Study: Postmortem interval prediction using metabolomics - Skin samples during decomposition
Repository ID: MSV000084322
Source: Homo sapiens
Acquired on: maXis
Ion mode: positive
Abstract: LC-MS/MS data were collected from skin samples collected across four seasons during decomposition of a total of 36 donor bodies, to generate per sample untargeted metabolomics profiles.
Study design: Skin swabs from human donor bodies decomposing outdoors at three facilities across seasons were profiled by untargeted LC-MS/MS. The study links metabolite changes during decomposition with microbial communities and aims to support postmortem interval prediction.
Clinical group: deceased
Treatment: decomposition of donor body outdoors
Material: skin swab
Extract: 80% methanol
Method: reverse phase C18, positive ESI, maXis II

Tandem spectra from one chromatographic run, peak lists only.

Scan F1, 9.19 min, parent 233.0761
233.080:999 233.223:145

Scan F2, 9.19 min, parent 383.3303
99.046:90 126.134:66 135.115:94 149.124:98 161.087:87 189.125:64 215.142:106 217.181:85 221.233:105 228.075:76 245.216:80 247.228:98 297.250:71 312.318:67 360.934:37 366.311:83 375.845:62 381.186:60 381.313:55 381.349:99 381.389:80 383.332:999

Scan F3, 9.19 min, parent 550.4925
109.093:118 133.078:81 161.142:120 175.146:122 179.144:81 195.136:100 227.091:106 241.149:130 262.249:130 270.202:211 270.242:999 271.119:77 271.241:102 281.151:75 282.282:102 288.263:73 293.216:89 297.264:102 307.269:79 350.313:122 361.252:89 369.329:167 492.425:104 516.472:81 547.426:83 547.532:75 548.406:144 548.532:75

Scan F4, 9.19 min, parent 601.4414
113.134:127 117.068:148 181.121:207 227.221:153 245.138:124 247.151:160 259.096:135 296.234:129 299.319:122 317.058:135 317.169:502 318.180:310 319.194:269 319.264:135 322.298:282 365.148:181 365.857:186 384.347:119 411.190:155 411.355:999 412.344:269 413.385:142 505.335:122 514.322:127 563.478:150 599.444:287 599.484:202 601.447:569

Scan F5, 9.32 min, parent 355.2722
173.005:999 353.152:613 353.362:567

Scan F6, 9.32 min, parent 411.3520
91.055:431 95.083:715 107.041:604 109.069:691 173.097:715 184.126:752 196.120:913 201.165:567 203.184:666 225.165:456 225.217:456 228.212:333 247.229:641 257.026:691 286.215:555 319.306:691 393.334:505 393.355:345 394.353:505 395.374:863 409.297:407 409.352:999 409.403:691

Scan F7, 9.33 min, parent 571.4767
113.091:70 137.104:90 177.153:58 228.044:44 239.164:67 241.209:45 261.103:103 262.152:48 266.275:50 276.205:52 284.271:63 287.232:77 312.339:54 313.173:52 324.848:52 337.122:42 399.301:75 411.040:53 411.300:91 411.359:999 412.204:56 412.311:48 412.368:365 413.363:61 568.312:65 568.494:55 569.451:60 571.479:49

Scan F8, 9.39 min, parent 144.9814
121.968:601 144.980:999

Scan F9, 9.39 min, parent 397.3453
81.071:568 85.093:529 97.103:500 107.084:470 109.096:539 111.123:627 121.105:558 145.093:431 150.101:656 163.116:617 163.148:588 169.099:519 171.122:500 173.128:568 175.110:509 226.047:656 229.152:490 241.198:470 246.195:470 261.244:490 275.273:490 339.253:558 349.172:460 377.165:734 381.281:470 395.260:500 395.311:441 395.356:999

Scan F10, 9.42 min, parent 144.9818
103.952:167 121.960:999 122.137:89 122.932:86

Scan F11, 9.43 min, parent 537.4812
91.052:64 111.110:84 147.124:102 151.147:88 153.095:72 165.122:113 174.835:78 175.119:113 185.153:100 245.229:80 246.226:94 262.237:117 263.189:100 263.223:135 337.100:48 343.827:56 363.990:56 381.808:84 411.227:54 446.373:98 466.815:44 484.324:143 489.826:56 519.364:76 521.272:48 535.266:52 535.303:135 537.483:999

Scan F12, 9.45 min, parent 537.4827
96.085:84 97.092:55 109.098:67 111.112:55 112.120:53 115.081:66 165.138:75 181.128:53 181.156:61 185.149:50 187.230:79 191.181:51 197.152:83 199.170:53 207.176:86 221.225:57 226.109:51 237.150:64 262.226:83 262.255:50 263.219:76 263.243:72 270.247:59 282.284:54 337.101:55 518.505:96 519.495:75 537.480:999

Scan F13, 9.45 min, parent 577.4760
95.083:103 170.988:96 243.101:95 251.234:80 261.077:98 261.106:135 269.206:64 277.186:85 279.226:121 296.217:82 313.309:78 319.222:70 321.249:140 337.075:62 337.107:157 339.097:51 349.342:60 365.136:150 384.958:54 388.351:65 407.262:78 425.422:78 545.446:67 575.327:60 575.401:162 575.454:186 575.514:57 577.472:999

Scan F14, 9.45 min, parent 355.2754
353.223:149 355.279:999

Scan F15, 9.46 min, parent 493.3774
108.088:82 184.988:57 191.151:50 204.181:58 223.134:39 240.197:65 269.106:66 269.138:149 270.139:44 352.165:60 365.045:31 381.200:40 381.262:287 382.261:48 455.327:43 474.437:36 489.841:79 491.599:39 493.385:999

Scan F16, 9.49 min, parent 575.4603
118.084:73 174.111:149 175.110:82 176.150:131 179.147:121 193.079:134 195.139:47 207.214:88 240.272:161 261.072:75 261.101:86 261.140:103 278.224:134 281.215:77 292.229:116 295.323:50 302.215:101 319.167:77 319.231:226 337.098:258 343.038:84 365.142:65 475.452:110 476.108:73 572.342:56 572.401:56 573.519:86 575.462:999

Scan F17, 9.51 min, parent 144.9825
118.061:140 121.932:170 121.968:851 128.102:159 131.964:112 144.981:999

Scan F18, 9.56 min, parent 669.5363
98.105:707 117.080:692 175.071:507 191.057:938 191.179:768 217.018:584 260.148:768 316.215:615 337.119:553 365.152:999 365.235:461 366.155:507 391.264:584 410.261:707 431.252:722 441.320:461 469.364:384 567.471:492 608.316:799 609.397:630 622.554:522 649.490:461 655.571:661 665.577:384 666.534:891 666.590:783 667.440:891 667.562:599

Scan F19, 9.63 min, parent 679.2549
133.050:44 149.102:31 159.121:45 177.129:40 199.124:35 227.199:65 255.216:39 278.253:52 283.263:121 292.221:38 337.049:127 337.106:475 337.263:32 338.092:100 365.003:51 365.066:38 365.137:999 365.321:64 366.080:39 366.134:191 367.132:54 379.247:33 407.366:36 504.461:54 607.393:33 677.413:31 677.474:57 677.520:54

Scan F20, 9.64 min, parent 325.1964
225.180:113 323.143:118 323.313:93 325.194:999

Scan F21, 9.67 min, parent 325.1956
212.079:103 264.014:83 268.136:74 269.137:41 283.257:59 284.152:85 325.199:999

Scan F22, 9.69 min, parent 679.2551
102.107:57 141.131:50 183.187:35 184.205:43 201.155:34 249.192:36 256.208:27 267.124:31 283.270:123 315.158:29 337.103:396 338.099:152 339.123:31 364.946:33 365.042:64 365.075:50 365.135:999 366.110:64 366.148:183 367.138:70 408.388:44 411.365:44 611.477:35 648.435:31 676.504:50 676.552:35 676.621:60 677.406:32

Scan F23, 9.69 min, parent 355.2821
133.973:162 318.252:75 353.310:135 355.281:999

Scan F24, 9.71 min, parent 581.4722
173.126:97 222.096:95 252.254:74 262.194:123 262.246:282 263.269:70 267.150:99 280.256:102 298.283:93 311.671:61 337.088:82 529.477:154 534.983:49 541.426:57 559.988:40 562.353:106 562.527:292 563.513:157 564.491:51 568.584:61 579.225:55 579.377:64 579.472:72 579.537:87 581.478:999

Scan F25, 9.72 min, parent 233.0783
192.135:110 233.075:999

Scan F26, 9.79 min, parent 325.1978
173.068:101 215.882:50 267.125:73 267.163:55 269.146:52 273.800:22 285.913:52 306.204:65 323.134:71 325.197:999

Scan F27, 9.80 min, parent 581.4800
233.073:163 255.230:163 258.235:171 267.141:152 299.264:82 322.201:260 329.249:197 337.113:215 351.142:41 365.143:111 371.036:141 400.181:130 412.350:141 496.425:108 578.377:223 578.515:200 579.362:104 579.503:227 581.477:999

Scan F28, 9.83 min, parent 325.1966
166.097:25 224.861:71 299.878:29 323.141:57 323.181:71 323.232:41 325.198:999

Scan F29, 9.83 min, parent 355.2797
203.070:90 353.278:81 355.282:999

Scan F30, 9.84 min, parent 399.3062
85.102:381 337.102:999 352.394:785 352.942:476 367.950:226 397.279:357 397.306:868 397.373:630

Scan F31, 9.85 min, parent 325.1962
90.973:38 186.953:27 201.150:48 267.162:40 274.125:40 274.921:20 284.299:40 323.149:53 325.196:999

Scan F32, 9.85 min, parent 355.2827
217.087:101 223.056:79 236.080:76 237.026:98 267.006:57 311.161:71 338.334:72 353.054:57 353.185:44 353.774:51 355.286:999

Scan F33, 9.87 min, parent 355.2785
352.124:28 353.361:64 355.281:999

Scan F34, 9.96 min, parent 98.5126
87.999:111 89.502:240 90.944:211 92.940:130 98.514:999

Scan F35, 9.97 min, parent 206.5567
100.056:104 105.034:999 106.019:182 106.034:99 107.008:44 120.983:345 143.999:330 149.981:83 150.937:140 159.963:166 160.985:153 162.003:221 167.003:153 170.998:88 185.017:114 187.001:52 188.898:192 196.987:125 200.981:285

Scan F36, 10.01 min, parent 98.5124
87.006:362 90.942:136 98.511:999

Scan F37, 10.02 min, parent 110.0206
77.997:82 81.938:150 86.006:143 86.116:124 87.005:999 87.124:40 90.938:75 98.009:174 98.925:42 98.960:113 99.012:980 99.948:272 100.025:199 105.013:52 110.024:190

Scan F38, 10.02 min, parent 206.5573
81.033:46 82.955:85 105.002:80 105.032:999 106.033:56 152.981:39 162.010:67 170.966:67 181.992:65 182.976:58 192.929:80 195.054:102 199.989:58 200.990:65
